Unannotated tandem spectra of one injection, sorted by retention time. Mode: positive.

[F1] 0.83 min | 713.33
501.4547:0.17
525.5194:0.10
526.5013:0.11
557.3535:0.12
560.4310:0.44
580.5248:0.09
581.3256:0.15
582.3510:0.22
584.4294:0.16
595.0000:0.15
596.3360:0.28
597.2512:0.09
598.2538:0.20
599.3420:0.35
600.1677:0.09
639.9849:0.14
641.1244:0.10
642.4048:0.10
648.4421:0.10
652.5104:0.23
653.4028:0.38
654.6070:0.41
655.4664:0.16
656.3939:0.24
668.4485:0.30
669.4115:0.20
670.5074:0.13
671.4276:0.10
674.1475:0.24
676.1611:0.29
677.3008:0.30
684.5999:0.13
685.5627:0.09
694.1984:0.68
695.2596:1.00
696.2148:0.15

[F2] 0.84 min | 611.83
329.3647:0.10
331.0435:0.13
464.4264:0.17
482.7699:0.09
483.4564:0.09
492.0193:0.09
493.0121:0.13
494.3687:0.19
495.1685:0.54
495.9824:0.21
498.4505:0.22
499.3353:0.12
507.3591:0.11
509.4091:0.15
514.3910:0.11
519.3776:0.15
531.3245:0.18
537.4503:0.11
539.9985:0.11
547.6633:0.10
551.1681:0.29
552.6222:0.10
553.2867:0.69
554.2448:0.14
567.5809:0.36
568.3092:0.11
569.1891:0.15
573.3013:0.29
575.3405:0.51
576.1462:0.16
579.4077:0.10
586.2506:0.14
593.3184:1.00
594.3081:0.85
595.2739:0.21
602.0912:0.12

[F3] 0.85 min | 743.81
432.3031:0.07
499.4181:0.06
515.4746:0.06
517.4647:0.13
533.3624:0.10
538.8385:0.08
539.4847:0.18
551.0497:0.07
555.4279:0.43
556.4285:0.17
592.9572:0.06
626.2468:0.11
627.2799:0.17
628.3682:0.07
629.3822:0.13
656.1299:0.06
657.2498:0.09
662.4094:0.08
664.1968:0.14
671.3076:0.08
673.2668:0.42
682.6908:0.07
684.3900:0.18
685.3095:0.15
686.2328:0.14
687.3190:0.14
698.4810:0.14
699.5331:0.22
700.2683:0.34
701.2461:1.00
706.3007:0.18
707.3302:0.13
724.5925:0.48
725.4481:0.84
726.3909:0.43
727.3102:0.06

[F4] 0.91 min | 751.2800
391.2120:0.04
518.1016:0.04
522.3160:0.04
539.6670:0.04
551.5190:0.12
560.4833:0.04
587.4487:0.05
615.5946:0.06
629.7181:0.04
631.5909:0.83
633.6038:0.08
634.4039:0.09
635.3237:0.10
636.1747:0.06
637.2795:0.07
652.1509:0.05
672.1163:0.12
675.1396:0.05
676.3728:0.04
678.3142:1.00
679.2551:0.32
689.7139:0.04
690.7731:0.04
691.7460:0.08
692.4352:0.15
693.3536:0.08
706.3478:0.20
707.2993:0.16
712.2898:0.04
714.1134:0.04
721.7679:0.04
722.4460:0.04
723.3564:0.07
732.2943:0.21
733.3612:0.35
734.3142:0.10

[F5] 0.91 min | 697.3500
510.4099:0.23
513.1807:0.11
514.1833:0.40
552.1695:0.11
555.4995:0.11
565.1659:0.14
576.6029:0.19
578.5516:0.23
579.7622:0.13
580.4423:0.22
582.2994:0.10
583.3181:0.15
597.7209:0.10
599.4700:0.14
600.1919:0.18
602.4237:0.12
615.3102:0.12
622.4348:0.12
636.2794:0.24
637.4223:0.11
638.4877:0.60
639.6026:0.18
640.3568:0.10
641.3312:0.10
652.2524:0.19
653.3571:0.24
654.3914:0.20
658.2987:0.11
660.2540:0.38
661.2869:0.18
666.2964:0.10
669.2925:0.14
676.1642:0.14
678.2864:0.83
679.3270:1.00
680.2151:0.26

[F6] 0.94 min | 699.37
499.2937:0.08
510.4574:0.13
511.4671:0.28
515.3174:0.14
516.2950:0.08
533.4190:0.38
534.3942:0.11
545.4529:0.09
549.2975:0.09
551.0849:0.09
557.1730:0.16
560.4258:0.11
567.1322:0.15
568.2831:0.27
569.3215:0.09
578.5314:0.13
580.3765:0.15
582.4985:0.29
583.3381:0.07
585.4531:0.56
602.3118:0.13
628.2434:0.10
638.4446:0.21
639.3851:0.11
640.4860:0.48
641.3474:0.21
654.3829:0.39
655.3276:0.37
656.3276:0.08
660.4224:0.10
661.4523:0.09
662.1686:0.17
662.9724:0.15
671.3376:0.17
680.3469:1.00
681.4117:0.44

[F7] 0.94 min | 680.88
319.3405:0.07
402.4176:0.08
498.2640:0.18
507.4397:0.24
515.2621:0.07
543.5377:0.15
544.5403:0.08
546.0813:0.10
549.2808:0.09
559.5562:0.09
560.3780:0.23
561.8726:0.28
562.6289:0.18
563.3746:0.06
564.4900:0.30
573.5968:0.06
584.3118:0.22
586.2989:0.06
602.3153:0.06
609.1759:0.25
610.1286:0.13
620.3099:0.26
621.8522:0.17
622.4921:0.16
623.2604:0.11
636.2301:0.46
637.2227:1.00
638.2604:0.30
642.0807:0.07
643.3479:0.12
644.3031:0.28
644.9879:0.10
661.8662:0.27
662.5249:0.15
663.2721:0.24
664.4475:0.27

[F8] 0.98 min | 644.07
417.1655:0.12
490.1653:0.09
496.0576:0.09
507.4018:0.09
511.3889:0.15
512.4416:0.32
513.5731:0.08
523.3920:0.15
525.0737:0.12
526.4753:0.28
527.4355:0.40
528.4701:0.11
533.2314:0.08
546.3312:0.12
555.1327:0.09
563.6125:0.12
564.5110:0.10
569.3658:0.21
583.0588:0.13
585.3235:0.81
599.4006:0.25
600.4067:0.19
602.3102:0.16
605.3699:0.12
606.3707:0.09
607.3888:0.73
608.3862:0.16
613.3925:0.11
614.4767:0.16
615.6020:0.10
616.9340:0.13
621.1010:0.09
624.4909:0.11
625.3707:0.81
626.2635:1.00
627.2232:0.09

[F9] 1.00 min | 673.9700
512.3650:0.07
516.9564:0.05
519.1426:0.05
520.3708:0.07
536.5242:0.05
541.5993:0.07
553.0484:0.07
554.7122:0.10
555.4810:0.17
556.6984:0.10
557.3901:0.07
558.5554:0.11
559.4258:0.14
560.1211:0.07
561.1524:0.05
591.2815:0.07
594.4385:0.05
595.2071:0.05
601.4706:0.06
612.7135:0.05
613.3638:0.23
614.3645:0.13
615.5046:0.39
616.7404:0.07
617.4648:0.09
629.2926:0.18
630.2991:0.13
631.4508:0.09
635.0892:0.10
637.2286:0.23
643.4058:0.05
646.3082:0.05
654.7772:0.13
655.4263:0.64
656.1707:1.00
657.1016:0.21

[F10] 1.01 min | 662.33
458.9816:0.11
510.2011:0.28
529.2016:0.13
531.1983:0.10
532.6975:0.14
533.5503:0.10
541.4991:1.00
543.0388:0.30
544.4640:0.40
545.5463:0.36
546.5365:0.23
547.3978:0.11
548.3495:0.36
565.2562:0.13
579.5940:0.09
581.2795:0.18
587.6372:0.15
601.2278:0.47
602.3298:0.13
603.4133:0.48
604.4770:0.42
615.8540:0.12
617.1100:0.25
618.1404:0.12
618.7569:0.12
619.3975:0.15
620.4972:0.13
623.4418:0.15
625.3284:0.33
626.4431:0.11
629.5119:0.11
631.1129:0.14
633.8857:0.23
643.4447:0.62
644.3781:0.59
645.3510:0.13

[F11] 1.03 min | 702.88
498.2471:0.11
499.3345:0.10
503.4185:0.33
517.3121:0.10
520.2688:0.67
533.1335:0.22
536.5046:0.16
537.4114:0.10
584.0537:0.18
585.6752:0.18
586.4844:0.20
588.0561:0.15
589.5044:0.12
604.2755:0.16
617.2529:0.17
628.4658:0.12
630.1713:0.52
631.1763:0.17
638.3693:0.17
641.9850:0.11
643.2541:0.20
644.2184:0.47
645.3184:0.27
646.3926:0.16
658.2226:0.28
659.3364:0.25
665.7021:0.17
666.3500:0.12
672.3838:0.17
673.5049:0.10
674.2657:0.15
675.1144:0.21
683.4530:0.37
684.3879:1.00
685.3107:0.88
686.4643:0.12

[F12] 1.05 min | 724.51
540.1310:0.10
550.8568:0.08
551.5783:0.11
552.7097:0.07
567.1753:0.07
568.4844:0.11
587.6038:0.95
592.2839:0.12
595.5339:0.07
603.5270:0.25
605.3954:0.09
606.2184:0.16
607.0373:0.13
607.6421:0.32
608.7711:0.14
609.5765:0.09
635.6573:0.07
637.0756:0.11
649.5205:0.09
652.2771:0.10
663.2769:0.19
664.2237:0.09
665.3839:0.37
666.5198:0.16
668.4119:0.15
679.4465:0.24
680.3641:0.19
686.4288:0.08
687.4293:0.19
688.3554:0.09
694.4601:0.07
705.6338:0.55
706.4045:1.00
707.3765:0.30
708.4817:0.08
714.5643:0.08

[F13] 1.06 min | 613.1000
481.2161:0.11
494.2612:0.39
495.1068:0.09
496.3089:0.36
497.0014:0.25
498.3114:0.46
499.2381:0.18
500.1669:0.12
501.3490:0.09
510.4249:0.15
514.3479:0.08
517.1096:0.14
518.3610:0.09
533.6891:0.12
534.3514:0.08
541.3832:0.13
548.5753:0.08
549.6250:0.08
552.3016:0.26
553.2831:0.17
554.2997:0.71
555.3743:0.60
557.2226:1.00
566.5210:0.10
567.3364:0.20
568.3552:0.28
569.3278:0.12
573.3209:0.09
574.2260:0.28
574.9077:0.21
576.2221:0.58
577.1382:0.17
582.3806:0.13
594.2583:0.69
595.3102:0.58
596.2614:0.17

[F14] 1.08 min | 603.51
265.1020:0.02
297.2063:0.02
432.4215:0.02
444.9211:0.03
447.3651:0.03
449.1866:0.02
450.3222:0.03
483.5477:1.00
485.0481:0.07
486.7180:0.06
487.3189:0.05
488.4612:0.03
499.5620:0.04
515.5900:0.04
522.7177:0.04
523.5002:0.27
531.4133:0.03
534.3634:0.02
542.0284:0.05
542.9726:0.03
545.0106:0.16
557.4170:0.06
558.3201:0.08
559.4629:0.06
561.4933:0.03
567.2894:0.13
573.1837:0.03
575.1994:0.03
584.3454:0.07
585.3529:0.15
586.3931:0.03
594.2709:0.04

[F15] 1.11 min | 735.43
502.3130:0.04
507.5560:0.05
524.3143:0.05
588.0490:0.04
591.4236:0.06
599.5454:0.04
615.5786:0.64
616.5081:0.11
617.2227:0.09
618.7896:0.16
621.1685:0.09
622.3157:0.07
637.0424:0.05
637.7729:0.04
638.4897:0.09
646.3124:0.04
648.2557:0.10
662.3043:0.09
664.3506:1.00
673.8731:0.07
674.6000:0.05
675.6915:0.15
676.3386:0.42
677.4186:0.13
678.3876:0.05
690.4265:0.17
691.3168:0.12
692.2957:0.11
693.8341:0.04
697.9536:0.13
698.8671:0.12
706.6901:0.09
707.3715:0.35
716.3411:0.14
717.3792:0.46
718.3912:0.23

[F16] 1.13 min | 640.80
362.2040:0.34
440.2791:0.08
453.5025:0.08
481.4282:0.18
507.8448:0.07
509.2233:0.12
511.3366:0.08
513.3623:0.13
515.5533:0.09
522.8721:0.19
523.7988:0.36
526.2565:0.65
527.2384:0.19
528.3796:0.20
539.2417:0.07
542.3446:0.07
552.3387:0.08
553.4318:0.16
559.1953:0.20
562.3542:0.24
568.2491:0.07
579.0824:0.10
580.1685:0.30
582.2656:0.46
583.3242:0.10
595.2556:0.33
596.2916:0.47
597.2292:0.24
600.0270:0.10
604.1096:0.24
610.4673:0.07
618.7939:0.09
622.4277:1.00
623.3317:0.93
624.2496:0.38
631.1423:0.14

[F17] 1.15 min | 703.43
498.1861:0.19
499.4940:0.14
503.3036:0.22
520.2213:1.00
532.5752:0.22
533.4435:0.14
537.4567:0.15
540.4344:0.17
560.2833:0.17
565.4163:0.16
584.3895:0.16
585.2050:0.15
586.4667:0.25
587.2601:0.25
588.1859:0.12
589.4006:0.29
612.2408:0.16
617.2963:0.47
625.2811:0.22
629.9537:0.48
631.2720:0.24
632.3728:0.16
644.6681:0.55
645.9410:0.14
646.8952:0.36
658.3818:0.43
659.3058:0.55
660.3176:0.14
666.2137:0.35
667.0858:0.31
672.2592:0.17
674.2493:0.26
675.1168:0.38
684.3891:0.86
685.3715:0.89
686.4069:0.32

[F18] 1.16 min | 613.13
443.3289:0.09
480.2292:0.10
481.2278:0.16
494.2402:0.45
496.3828:0.38
497.3763:0.13
498.2325:0.32
499.3772:0.19
513.5735:0.15
515.3339:0.19
516.5361:0.24
520.5076:0.18
531.9111:0.18
533.4355:0.16
538.3418:0.14
541.5569:0.16
550.4573:0.11
552.2141:0.26
553.2611:0.15
554.2123:0.54
555.3039:0.89
557.3060:0.77
567.1033:0.17
568.2172:0.34
569.2692:0.20
574.3483:0.28
575.1688:0.09
576.2141:0.54
577.3227:0.20
582.4058:0.09
583.3146:0.09
590.3195:0.10
593.5730:0.18
594.3209:1.00
595.2875:0.79
596.2153:0.15

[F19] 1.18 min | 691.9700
414.4391:0.07
457.2392:0.07
510.3046:0.07
517.2107:0.09
526.3966:0.08
535.1365:0.06
542.5150:0.09
547.4722:0.08
560.4429:0.18
571.5321:1.00
572.6609:0.19
575.3325:0.26
576.3282:0.16
578.3799:0.09
591.4521:0.05
604.7378:0.07
620.3206:0.30
621.5181:0.08
622.4813:0.09
631.2711:0.13
632.6780:0.10
633.4922:0.28
634.4142:0.16
647.1753:0.06
648.3080:0.19
649.2344:0.15
650.5203:0.06
653.2520:0.09
654.4467:0.09
655.2130:0.24
661.3927:0.05
664.1840:0.05
672.6594:0.06
673.3591:0.36
674.2590:0.39
675.2820:0.07

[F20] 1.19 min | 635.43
446.3719:0.11
464.4596:0.19
481.3420:0.12
482.3844:0.13
487.2865:0.11
492.2297:0.10
494.4547:0.12
499.3045:0.17
503.4951:0.31
514.5472:0.93
517.0367:0.38
518.3457:0.14
519.0580:0.26
520.1895:0.34
521.3149:0.25
529.6081:0.13
531.4079:0.24
554.5739:0.20
556.1154:0.11
563.3447:0.21
564.1147:0.12
574.7266:0.21
575.7264:0.27
576.4862:0.87
577.2612:0.79
590.3872:0.46
591.2706:0.58
592.4933:0.13
597.2987:0.20
598.3027:0.37
599.3141:0.52
605.2159:0.10
607.3269:0.21
616.3621:1.00
617.3600:0.82
618.2346:0.22

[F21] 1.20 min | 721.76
443.2529:0.10
499.3988:0.38
500.5172:0.10
510.2914:0.14
517.1411:0.57
518.1173:0.18
537.3708:0.16
538.2365:0.32
555.2224:0.49
556.1990:0.13
600.4458:0.24
602.6633:0.15
604.7208:0.26
623.2794:0.12
624.3341:0.13
635.1733:0.10
646.3802:0.33
647.6080:0.24
656.4709:0.14
661.3339:0.10
662.5109:0.16
663.4127:0.26
664.4434:0.44
665.4587:0.11
676.5853:0.22
677.4414:0.16
678.2654:0.15
682.1587:0.09
684.2783:0.14
685.2683:0.12
686.1952:0.12
693.4990:0.10
702.4631:1.00
703.3590:0.76
704.2412:0.77
705.4822:0.10

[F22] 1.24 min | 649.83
419.7632:0.22
437.4877:0.09
445.4625:0.11
496.3726:0.21
502.3564:0.12
510.5303:0.12
516.0084:0.10
517.6051:0.11
518.4520:0.18
527.4810:0.29
528.4702:0.38
529.5359:0.32
530.5242:0.14
531.3014:0.19
532.9884:0.36
533.9258:0.11
536.2582:0.27
537.3476:0.15
557.2722:0.12
561.5233:0.09
589.1761:0.35
591.1102:0.92
592.1901:0.23
605.1662:0.30
605.9393:0.10
611.3187:0.28
612.6729:0.25
613.3685:0.69
614.2512:0.12
619.2070:0.12
621.3251:0.14
630.5807:0.14
631.3057:1.00
632.3751:0.96
633.5988:0.09
640.3861:0.18

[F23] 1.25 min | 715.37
510.4610:0.44
511.4256:0.15
516.3641:0.12
533.4974:0.19
534.4196:0.11
551.3419:0.12
559.6580:0.11
560.7345:0.22
561.5063:0.49
583.3442:0.13
584.4522:0.13
594.3311:0.28
596.3105:0.23
597.1715:0.18
598.4348:0.28
599.4962:0.31
600.2447:0.33
601.3302:0.44
634.6158:0.15
635.8331:0.12
636.4404:0.15
642.0360:0.15
654.4482:0.70
655.6279:0.18
656.2627:0.47
657.6450:0.22
670.3132:0.19
671.3425:0.44
673.2623:0.11
678.3403:0.55
679.4535:0.16
684.6584:0.11
687.3002:0.21
696.4041:1.00
697.3472:0.49
698.2269:0.19

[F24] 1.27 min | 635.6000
432.0548:0.12
462.6675:0.13
470.0643:0.15
494.3276:0.13
499.4993:0.30
506.4274:0.13
514.5099:0.23
517.0806:0.36
518.7749:0.20
519.4512:0.15
520.4249:0.18
521.3960:0.34
522.4987:0.11
531.5417:0.16
532.5737:0.14
545.5069:0.12
555.4341:0.19
563.1567:0.13
564.4199:0.13
575.2258:0.39
576.4414:0.23
577.2335:1.00
578.3070:0.14
581.5377:0.12
590.5002:0.22
591.3346:0.45
592.2897:0.23
593.3214:0.15
597.3223:0.17
598.5781:0.21
599.4023:0.37
607.4170:0.25
616.3913:0.59
617.3542:0.66
618.2525:0.39
626.1296:0.16

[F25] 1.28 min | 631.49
374.3417:0.10
378.2705:0.11
443.5390:0.26
498.5965:0.10
499.3826:0.22
500.3491:0.10
505.3765:0.12
510.4701:0.49
511.4669:0.88
512.5745:0.25
513.1819:0.17
515.0306:0.31
517.1930:0.20
518.4087:0.26
533.3317:0.14
534.2004:0.21
550.1879:0.12
551.3863:0.75
555.9996:0.16
559.4479:0.10
569.4882:0.12
570.2963:0.20
571.1941:0.18
572.2850:0.33
573.2397:0.59
586.4727:0.31
587.3184:0.18
592.4514:0.23
593.2738:0.14
594.4701:0.35
595.2487:0.27
601.5461:0.13
603.1589:0.12
612.3025:0.89
613.3977:1.00
614.2668:0.50

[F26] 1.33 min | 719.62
521.4412:0.11
533.4033:0.10
534.8755:0.15
536.3006:0.49
537.2526:0.14
547.5592:0.10
553.3560:0.11
559.2090:0.13
587.2061:0.13
599.6163:0.40
600.8264:0.13
602.0212:0.14
602.9562:0.25
604.1501:0.32
605.3584:0.15
621.3379:0.19
623.2252:0.10
632.2507:0.10
633.2831:0.27
640.1134:0.19
641.2556:0.19
646.3667:0.15
658.5040:0.19
660.1920:0.47
661.2932:0.15
674.2998:0.36
675.2688:0.33
676.2590:0.14
682.3624:0.19
683.4224:0.15
686.3842:0.10
688.5143:0.12
700.2579:0.53
701.3419:1.00
702.2115:0.67
703.2753:0.19

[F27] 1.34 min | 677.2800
463.3405:0.02
511.3266:0.05
512.3305:0.04
523.2612:0.03
545.3849:0.02
556.5193:0.06
557.6422:0.03
558.2432:0.04
559.0961:0.02
560.3851:1.00
561.3265:0.16
562.4054:0.03
563.5095:0.03
602.3199:0.03
616.1464:0.04
617.4768:0.03
618.2618:0.15
619.2953:0.04
632.4824:0.06
633.4205:0.05
638.2516:0.02
640.2800:0.12
641.4375:0.04
658.4272:0.17
659.3344:0.14
660.2442:0.06

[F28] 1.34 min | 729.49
499.4153:0.13
517.3793:0.09
546.2911:0.18
555.2535:0.14
573.2292:0.12
597.3795:0.16
598.2594:0.08
608.8658:0.09
610.5927:0.09
612.5341:0.16
613.3936:0.26
614.3556:0.08
615.4557:0.16
616.3729:0.11
649.9999:0.11
656.1344:0.13
657.4903:0.12
668.3540:0.15
669.4153:0.39
670.4203:0.75
671.3381:0.20
672.3505:0.16
673.5215:0.12
683.2776:0.10
684.3398:0.17
685.1964:0.24
687.5429:0.10
690.4208:0.12
692.3917:0.35
693.1477:0.09
698.2467:0.10
701.3806:0.09
707.9084:0.09
710.4630:0.67
711.5081:1.00
727.9583:0.08

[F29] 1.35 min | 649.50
372.3734:0.03
483.3012:0.03
495.3396:0.04
496.3130:0.06
502.3818:0.03
504.4684:0.04
512.3257:0.06
516.7797:0.06
517.4412:0.06
518.3904:0.05
521.5531:0.03
527.8578:0.14
528.5496:1.00
529.6718:0.06
530.9495:0.03
532.7113:0.05
533.3622:0.06
534.2369:0.05
535.2581:0.11
536.4514:0.04
544.5868:0.04
552.4258:0.03
568.6038:0.17
588.5707:0.04
589.3881:0.04
590.4575:0.07
591.3666:0.16
604.3109:0.06
605.3384:0.16
607.6220:0.03
611.2814:0.04
612.5790:0.08
613.3610:0.13
630.4348:0.46
631.3759:0.17
632.1997:0.11

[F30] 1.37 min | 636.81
400.1971:0.20
420.4627:0.15
432.3199:0.12
459.5028:0.15
482.5522:0.15
505.4015:0.12
511.3211:0.18
518.0377:0.21
518.9819:0.14
520.1912:0.59
522.1978:0.79
523.3790:0.23
536.6062:0.15
539.3326:0.13
558.4377:0.17
561.3625:0.22
564.4450:0.30
576.3311:0.50
577.4580:0.39
578.4142:0.63
579.3248:0.33
580.5997:0.15
591.3724:0.20
592.3528:0.70
593.3774:0.48
594.1035:0.31
598.2764:0.30
600.1573:0.54
601.1648:0.12
606.2545:0.23
607.2612:0.14
608.2246:0.16
609.3090:0.33
617.6697:0.15
618.3549:1.00
619.2843:0.93

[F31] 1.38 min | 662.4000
430.7179:0.05
437.3039:0.05
457.2939:0.04
510.2870:0.07
530.8568:0.05
533.3944:0.07
534.4558:0.04
541.4984:1.00
542.3936:0.05
543.6530:0.08
544.3834:0.12
545.3982:0.06
546.4363:0.29
547.6151:0.10
548.4219:0.10
549.3829:0.04
560.2588:0.04
564.3506:0.06
580.1333:0.04
581.6665:0.19
587.3967:0.05
601.1343:0.09
602.0637:0.05
603.5543:0.27
604.4947:0.13
615.3792:0.08
616.7632:0.10
618.3545:0.11
623.5149:0.07
624.7455:0.04
625.3701:0.08
626.3410:0.10
631.0815:0.06
643.3669:0.30
644.4196:0.17
653.2024:0.04

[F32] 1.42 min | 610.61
316.1468:0.28
317.2616:0.11
462.9127:0.18
482.2944:0.16
490.8268:0.20
492.3552:0.22
493.7018:0.25
494.4870:0.63
501.4019:0.14
512.5182:0.11
517.5985:0.13
518.3962:0.26
529.3671:0.13
535.2326:0.13
536.3259:0.30
539.5199:0.12
542.2208:0.17
547.7411:0.13
550.1879:0.19
551.2062:0.15
552.2089:0.62
553.2404:0.29
565.3915:0.14
566.3683:0.38
567.4005:0.22
569.5468:0.19
574.3256:0.29
578.3080:0.11
580.4495:0.11
582.3896:0.16
583.5350:0.16
591.6179:0.25
592.3052:1.00
593.3434:0.81
601.1132:0.18
602.0293:0.14

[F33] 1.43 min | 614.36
410.3984:0.02
482.0738:0.02
484.2728:0.02
495.7141:0.04
497.7789:0.07
498.9117:0.04
500.2421:0.11
501.4791:0.02
510.4597:0.03
513.1893:0.02
517.0635:0.03
531.4010:0.03
532.4723:0.02
533.4937:0.04
539.6323:0.03
542.1014:0.05
553.4038:0.05
554.2655:0.04
555.3864:1.00
556.3416:0.18
557.3521:0.22
558.3405:0.05
569.2437:0.08
570.2343:0.06
571.4084:0.04
572.2538:0.02
574.8231:0.08
575.5966:0.04
576.2808:0.03
577.4590:0.05
578.3034:0.08
579.6105:0.03
595.2502:0.25
596.2812:0.24
597.2559:0.06

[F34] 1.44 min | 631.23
374.2939:0.12
443.3568:0.25
499.1837:0.15
510.4161:0.60
511.4952:0.87
512.3552:0.22
514.2202:0.27
515.1411:0.28
516.5278:0.25
517.3101:0.17
518.3936:0.18
533.3677:0.15
534.2612:0.24
539.6294:0.15
550.7217:0.14
551.5068:0.50
558.3053:0.17
559.2703:0.25
570.3468:0.38
571.3918:0.21
572.3657:0.87
573.4762:0.25
574.4858:0.15
575.5181:0.16
584.8323:0.12
586.3273:0.73
587.3694:0.20
591.9860:0.27
594.1561:0.43
595.3284:0.27
600.2059:0.23
601.3641:0.14
612.3291:1.00
613.3043:0.71
614.3204:0.24
617.2593:0.15

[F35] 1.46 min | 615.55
365.3376:0.06
381.2266:0.08
450.0017:0.06
461.0266:0.06
483.4084:0.10
497.0713:0.16
499.1690:0.38
500.3775:0.07
501.3014:0.06
502.5046:0.10
511.2210:0.10
517.1978:0.10
519.7798:0.06
539.4698:0.10
541.1284:0.09
544.3149:0.07
555.3489:1.00
557.3179:0.55
558.2185:0.13
559.3320:0.32
570.5107:0.11
571.4475:0.19
572.5704:0.09
573.2760:0.09
576.5591:0.12
577.3161:0.13
578.6002:0.08
579.2521:0.13
583.8041:0.06
585.3723:0.11
587.0964:0.11
593.0730:0.06
596.4871:0.18
597.3579:0.56
598.3760:0.23
606.1301:0.08

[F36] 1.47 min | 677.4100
511.4028:0.06
512.3386:0.02
523.4236:0.03
527.1465:0.03
544.8801:0.03
556.5912:0.07
557.5673:0.07
558.6894:0.04
560.4294:1.00
561.3908:0.18
562.2596:0.02
563.3362:0.07
564.2018:0.02
578.1481:0.03
596.4806:0.03
597.7053:0.02
607.3569:0.02
614.2805:0.02
616.4924:0.06
617.6498:0.04
618.3707:0.13
619.3664:0.06
632.4915:0.08
633.5343:0.05
634.5409:0.03
636.4011:0.04
640.2213:0.08
641.2335:0.04
644.3685:0.02
658.4483:0.18
659.3251:0.14
660.3329:0.08

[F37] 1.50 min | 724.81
490.4416:0.04
510.5266:0.03
521.6758:0.03
551.5284:0.14
560.5240:0.04
576.4603:0.03
587.5812:1.00
588.7104:0.06
593.1942:0.04
594.2600:0.03
603.3624:0.25
606.7844:0.04
607.7456:0.06
608.4652:0.13
611.5822:0.05
625.1573:0.03
652.0852:0.03
659.3518:0.04
664.3842:0.08
665.2249:0.07
666.3771:0.13
667.5321:0.04
668.3410:0.11
679.5743:0.07
680.3848:0.13
681.3366:0.06
682.2227:0.04
687.6846:0.11
688.4374:0.04
691.8723:0.06
695.4949:0.04
697.6219:0.04
705.5045:0.20
706.4091:0.30
707.3668:0.25
708.3535:0.08

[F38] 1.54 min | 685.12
448.8294:0.11
459.1695:0.13
481.4471:0.14
500.4391:0.16
501.3911:0.43
502.3959:0.12
510.5240:0.13
515.4037:0.12
533.3016:0.35
534.5479:0.17
537.3722:0.12
555.4068:0.11
557.4467:0.15
564.6641:0.14
566.1699:0.22
567.2585:0.17
568.5865:0.27
569.7885:0.12
570.5522:0.24
587.2620:0.48
588.3540:0.13
623.7825:0.16
624.5006:0.19
625.7990:0.31
626.4521:0.71
627.5164:0.34
628.5702:0.14
640.4652:0.28
641.2942:0.36
642.2650:0.15
648.2432:0.43
665.8179:0.17
666.5411:1.00
667.4375:0.87
668.4290:0.33
675.1810:0.21

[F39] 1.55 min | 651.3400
463.3842:0.11
483.3600:0.13
491.3557:0.09
510.4209:0.10
519.3981:0.15
528.6646:0.13
533.3004:0.20
534.3984:0.29
535.1664:0.12
536.2094:0.36
537.4109:0.35
539.2563:0.10
551.0417:0.16
557.2729:0.08
560.5798:0.09
561.3610:0.13
590.3414:0.22
591.2929:0.15
592.3635:0.74
593.3319:0.32
605.1745:0.12
606.3292:0.42
607.2467:0.28
608.2990:0.14
611.8087:0.13
612.6536:0.09
613.4390:0.18
614.3398:0.54
615.3149:0.36
620.4501:0.10
621.7090:0.12
632.4004:1.00
633.2913:0.70
634.0900:0.17
636.3340:0.09
641.6196:0.21

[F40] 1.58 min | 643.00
410.2663:0.12
438.2901:0.29
482.3436:0.13
483.3656:0.15
510.2019:0.51
511.2600:0.61
523.4811:0.18
524.2904:0.13
525.0012:0.13
526.1259:0.74
526.8695:0.29
527.4995:0.09
528.1575:0.37
529.4037:0.36
546.3912:0.16
562.6075:0.26
568.7784:0.10
571.3253:0.12
581.9539:0.14
582.5725:0.45
583.4910:0.15
584.2475:0.69
585.3120:0.23
597.0994:0.11
598.4126:0.42
599.6735:0.25
601.8174:0.12
604.0122:0.12
606.1228:0.46
607.4263:0.11
612.3394:0.18
614.0490:0.20
619.9504:0.13
624.2295:0.98
625.2240:1.00
626.2498:0.23

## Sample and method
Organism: Pseudoalteromonas sp. OT59
Acquired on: LTQ FT
Treatment: monoculture
Data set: Interaction between Pseudoalteromonas sp OT59 and Penicillium citrinum
MassIVE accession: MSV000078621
